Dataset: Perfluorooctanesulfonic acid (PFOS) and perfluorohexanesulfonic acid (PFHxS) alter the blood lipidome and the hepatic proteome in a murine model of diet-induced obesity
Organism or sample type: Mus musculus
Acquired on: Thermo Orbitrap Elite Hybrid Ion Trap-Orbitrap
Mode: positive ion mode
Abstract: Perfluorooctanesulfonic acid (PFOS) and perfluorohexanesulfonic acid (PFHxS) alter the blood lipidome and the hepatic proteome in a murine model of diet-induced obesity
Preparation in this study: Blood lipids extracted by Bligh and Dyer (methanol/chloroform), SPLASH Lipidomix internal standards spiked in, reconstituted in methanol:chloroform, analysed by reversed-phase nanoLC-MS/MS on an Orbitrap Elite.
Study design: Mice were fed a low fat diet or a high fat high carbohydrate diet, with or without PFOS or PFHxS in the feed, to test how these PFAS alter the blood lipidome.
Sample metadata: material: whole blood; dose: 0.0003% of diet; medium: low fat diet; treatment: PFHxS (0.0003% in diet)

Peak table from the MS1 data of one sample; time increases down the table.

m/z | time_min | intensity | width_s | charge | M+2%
364.912 | 34.61 | 1.2e3 | 100 | - | -
546.487 | 34.61 | 8.9e2 | 15 | - | -
427.194 | 34.64 | 5.3e3 | 57 | - | -
659.395 | 34.64 | 2.4e3 | 90 | 1 | -
475.287 | 34.64 | 2.1e3 | 20 | - | -
874.572 | 34.64 | 1.5e3 | 105 | - | -
385.255 | 34.64 | 1.2e3 | 32 | - | -
423.271 | 34.64 | 8.9e2 | 13 | - | -
563.105 | 34.66 | 4.8e3 | 156 | - | -
423.235 | 34.66 | 3.3e3 | 89 | - | -
492.050 | 34.66 | 2.7e3 | 88 | - | -
381.224 | 34.66 | 2.6e3 | 100 | - | -
433.292 | 34.66 | 2.2e3 | 147 | - | -
830.546 | 34.66 | 1.7e3 | 163 | - | -
698.467 | 34.66 | 1.2e3 | 131 | - | -
358.206 | 34.66 | 1.2e3 | 22 | - | -
381.278 | 34.70 | 9.0e3 | 149 | - | -
576.104 | 34.70 | 2.8e3 | 73 | - | -
397.274 | 34.70 | 1.7e3 | 155 | - | -
502.291 | 34.70 | 1.5e3 | 60 | - | -
567.047 | 34.70 | 1.3e3 | 31 | - | -
421.183 | 34.70 | 1.1e3 | 20 | - | -
429.282 | 34.70 | 1.1e3 | 30 | - | -
531.349 | 34.70 | 1.0e3 | 101 | - | -
619.401 | 34.70 | 9.8e2 | 20 | - | -
400.020 | 34.70 | 9.1e2 | 30 | - | -
416.285 | 34.70 | 9.1e2 | 28 | - | -
562.109 | 34.76 | 7.9e3 | 156 | - | -
362.913 | 34.76 | 2.6e3 | 120 | - | -
441.177 | 34.76 | 2.4e3 | 18 | - | -
425.266 | 34.76 | 1.8e3 | 152 | - | -
611.247 | 34.76 | 1.7e3 | 33 | - | -
742.493 | 34.76 | 1.6e3 | 160 | - | -
637.106 | 34.76 | 1.3e3 | 33 | - | -
351.251 | 34.76 | 1.3e3 | 106 | - | -
489.282 | 34.76 | 8.5e2 | 25 | - | -
525.316 | 34.83 | 1.5e3 | 91 | - | -
741.386 | 34.83 | 1.2e3 | 81 | - | -
581.364 | 34.83 | 1.1e3 | 18 | - | -
663.427 | 34.83 | 1.1e3 | 67 | - | -
561.358 | 34.90 | 8.2e3 | 19 | 1 | -
443.150 | 34.90 | 8.0e3 | 34 | - | -
500.312 | 34.90 | 6.9e3 | 94 | 1 | -
403.245 | 34.90 | 6.8e3 | 113 | - | -
367.209 | 34.90 | 4.1e3 | 35 | - | -
350.202 | 34.90 | 2.5e3 | 19 | - | -
791.474 | 34.90 | 2.4e3 | 120 | 1 | -
387.088 | 34.90 | 2.0e3 | 36 | - | -
519.327 | 34.90 | 2.0e3 | 108 | - | -
437.235 | 34.90 | 1.7e3 | 123 | - | -
396.976 | 34.90 | 1.1e3 | 69 | - | -
465.282 | 34.90 | 1.1e3 | 44 | - | -
439.230 | 34.96 | 4.2e3 | 28 | - | -
537.148 | 34.96 | 2.2e3 | 137 | - | -
493.046 | 34.96 | 1.7e3 | 95 | - | -
575.374 | 34.96 | 9.7e2 | 54 | - | -
431.204 | 34.96 | 9.3e2 | 18 | - | -
367.245 | 35.02 | 2.9e3 | 76 | - | -
503.281 | 35.02 | 2.7e3 | 16 | - | -
447.271 | 35.02 | 2.2e3 | 121 | - | -
376.475 | 35.02 | 1.9e3 | 25 | - | -
393.209 | 35.02 | 1.9e3 | 149 | - | -
441.104 | 35.02 | 1.4e3 | 152 | - | -
361.104 | 35.02 | 1.3e3 | 38 | - | -
409.292 | 35.02 | 1.1e3 | 28 | - | -
383.167 | 35.02 | 1.0e3 | 20 | - | -
474.039 | 35.02 | 1.0e3 | 82 | - | -
453.297 | 35.02 | 9.5e2 | 45 | - | -
565.281 | 35.02 | 9.1e2 | 24 | - | -
503.333 | 35.02 | 8.4e2 | 54 | - | -
385.178 | 35.02 | 8.2e2 | 45 | - | -
781.185 | 35.02 | 7.5e2 | 23 | - | -
541.312 | 35.07 | 2.4e3 | 37 | - | -
532.113 | 35.07 | 1.9e3 | 12 | - | -
413.139 | 35.07 | 1.4e3 | 27 | - | -
411.288 | 35.07 | 1.3e3 | 63 | - | -
350.144 | 35.07 | 9.6e2 | 32 | - | -
408.244 | 35.07 | 8.6e2 | 18 | - | -
405.261 | 35.11 | 5.8e3 | 92 | 1 | -
395.167 | 35.11 | 3.0e3 | 23 | - | -
518.322 | 35.13 | 6.6e3 | 85 | - | -
453.246 | 35.13 | 1.7e3 | 31 | - | -
569.312 | 35.13 | 1.0e3 | 67 | - | -
809.584 | 35.13 | 8.1e2 | 20 | - | -
350.987 | 35.13 | 7.7e2 | 18 | - | -
425.128 | 35.16 | 1.5e3 | 39 | - | -
385.292 | 35.16 | 1.2e3 | 78 | - | -
415.320 | 35.16 | 1.0e3 | 67 | - | -
707.453 | 35.16 | 9.3e2 | 54 | - | -
397.257 | 35.16 | 8.8e2 | 23 | - | -
388.254 | 35.16 | 8.7e2 | 23 | - | -
384.289 | 35.16 | 8.5e2 | 11 | - | -
356.218 | 35.22 | 3.7e3 | 11 | - | -
423.272 | 35.22 | 1.0e3 | 35 | - | -
489.318 | 35.22 | 9.5e2 | 35 | - | -
409.219 | 35.29 | 2.9e3 | 25 | - | -
487.302 | 35.29 | 2.4e3 | 146 | - | -
401.020 | 35.29 | 2.1e3 | 28 | - | -
383.218 | 35.29 | 1.2e3 | 92 | - | -
367.263 | 35.29 | 1.0e3 | 67 | - | -
358.206 | 35.29 | 9.1e2 | 23 | - | -
412.045 | 35.32 | 6.0e3 | 15 | - | -
469.240 | 35.32 | 4.9e3 | 10 | - | -
573.088 | 35.32 | 3.4e3 | 13 | - | -
551.106 | 35.32 | 2.8e3 | 15 | - | -
401.214 | 35.32 | 1.7e3 | 11 | - | -
352.217 | 35.32 | 1.5e3 | 42 | - | -
413.007 | 35.32 | 1.1e3 | 71 | - | -
541.215 | 35.32 | 8.2e2 | 31 | - | -
435.271 | 35.36 | 2.3e3 | 126 | - | -
393.261 | 35.36 | 1.9e3 | 149 | - | -
365.106 | 35.36 | 1.0e3 | 19 | - | -
621.416 | 35.39 | 7.4e3 | 15 | 1 | -
616.461 | 35.39 | 2.2e3 | 11 | - | -
479.297 | 35.39 | 1.3e3 | 54 | - | -
433.047 | 35.45 | 1.1e3 | 20 | - | -
493.047 | 35.45 | 1.1e3 | 15 | - | -
422.236 | 35.45 | 1.0e3 | 12 | - | -
353.194 | 35.47 | 3.9e3 | 14 | - | -
542.322 | 35.47 | 3.5e3 | 164 | - | -
524.312 | 35.47 | 2.8e3 | 125 | - | -
403.138 | 35.47 | 2.5e3 | 10 | - | -
375.251 | 35.47 | 1.8e3 | 143 | - | -
376.691 | 35.47 | 1.2e3 | 21 | - | -
577.126 | 35.47 | 9.6e2 | 22 | - | -
451.319 | 35.47 | 7.7e2 | 21 | - | -
384.097 | 35.53 | 2.6e3 | 15 | - | -
427.117 | 35.53 | 1.6e3 | 21 | - | -
608.987 | 35.53 | 1.3e3 | 56 | - | -
400.056 | 35.53 | 9.1e2 | 36 | - | -
359.101 | 35.59 | 2.9e3 | 8 | - | -
850.249 | 35.59 | 7.2e2 | 15 | - | -
791.560 | 35.59 | 6.8e2 | 24 | - | -
487.287 | 35.61 | 1.9e3 | 8 | - | -
375.842 | 35.61 | 1.1e3 | 18 | - | -
626.248 | 35.61 | 1.0e3 | 54 | - | -
437.227 | 35.64 | 8.9e3 | 7 | - | -
355.244 | 35.64 | 3.2e3 | 15 | - | -
415.245 | 35.64 | 2.8e3 | 151 | - | -
387.155 | 35.64 | 2.4e3 | 13 | - | -
530.138 | 35.64 | 1.1e3 | 82 | - | -
475.037 | 35.64 | 8.0e2 | 31 | - | -
416.285 | 35.64 | 8.0e2 | 18 | - | -
532.112 | 35.66 | 2.3e3 | 11 | - | -
359.051 | 35.66 | 1.7e3 | 18 | - | -
1003.241 | 35.66 | 1.4e3 | 29 | - | -
761.200 | 35.66 | 1.3e3 | 32 | - | -
781.185 | 35.66 | 1.0e3 | 20 | 1 | -
564.089 | 35.66 | 9.9e2 | 75 | - | -
383.139 | 35.71 | 1.0e3 | 32 | - | -
443.112 | 35.71 | 1.0e3 | 13 | - | -
375.885 | 35.71 | 9.4e2 | 17 | - | -
703.212 | 35.71 | 8.3e2 | 17 | - | -
429.318 | 35.74 | 1.1e3 | 15 | - | -
409.292 | 35.74 | 7.7e2 | 17 | - | -
376.629 | 35.74 | 7.4e2 | 11 | - | -
376.671 | 35.80 | 1.3e3 | 33 | - | -
376.660 | 35.80 | 1.2e3 | 47 | - | -
383.203 | 35.86 | 4.8e3 | 12 | - | -
429.217 | 35.86 | 3.0e3 | 20 | - | -
691.385 | 35.86 | 2.6e3 | 12 | - | -
647.358 | 35.86 | 2.5e3 | 12 | - | -
405.165 | 35.86 | 2.1e3 | 12 | - | -
603.332 | 35.86 | 1.9e3 | 12 | - | -
373.140 | 35.86 | 1.7e3 | 18 | - | -
619.400 | 35.86 | 1.4e3 | 65 | - | -
376.698 | 35.86 | 1.1e3 | 33 | - | -
376.650 | 35.86 | 1.1e3 | 20 | - | -
375.865 | 35.86 | 1.1e3 | 20 | - | -
375.716 | 35.86 | 9.3e2 | 16 | - | -
735.412 | 35.89 | 2.0e3 | 14 | - | -
376.761 | 35.89 | 1.7e3 | 20 | - | -
779.437 | 35.89 | 1.6e3 | 8 | - | -
376.620 | 35.89 | 1.3e3 | 12 | - | -
375.786 | 35.89 | 1.3e3 | 33 | - | -
375.771 | 35.89 | 1.2e3 | 13 | - | -
375.902 | 35.89 | 1.2e3 | 13 | - | -
375.940 | 35.89 | 1.2e3 | 36 | - | -
376.753 | 35.89 | 1.1e3 | 28 | - | -
376.584 | 35.89 | 1.1e3 | 22 | - | -
376.738 | 35.89 | 9.5e2 | 18 | - | -
376.802 | 35.89 | 7.5e2 | 14 | - | -
376.733 | 35.91 | 1.6e3 | 26 | - | -
376.711 | 35.91 | 1.3e3 | 20 | - | -
376.589 | 35.91 | 1.3e3 | 25 | - | -
376.833 | 35.91 | 1.2e3 | 45 | - | -
376.615 | 35.91 | 1.2e3 | 32 | - | -
375.927 | 35.91 | 1.2e3 | 16 | - | -
376.767 | 35.91 | 1.1e3 | 17 | - | -
376.813 | 35.91 | 1.1e3 | 8 | - | -
376.703 | 35.91 | 9.9e2 | 17 | - | -
414.206 | 35.94 | 5.0e3 | 43 | - | -
1143.787 | 35.94 | 2.1e3 | 16 | 1 | -
375.828 | 35.94 | 1.4e3 | 45 | - | -
375.810 | 35.94 | 1.3e3 | 11 | - | -
375.876 | 35.94 | 1.2e3 | 8 | - | -
375.691 | 35.94 | 1.2e3 | 16 | - | -
375.908 | 35.94 | 1.0e3 | 36 | - | -
376.824 | 35.94 | 8.9e2 | 22 | - | -
395.233 | 36.00 | 7.9e3 | 10 | 2 | -
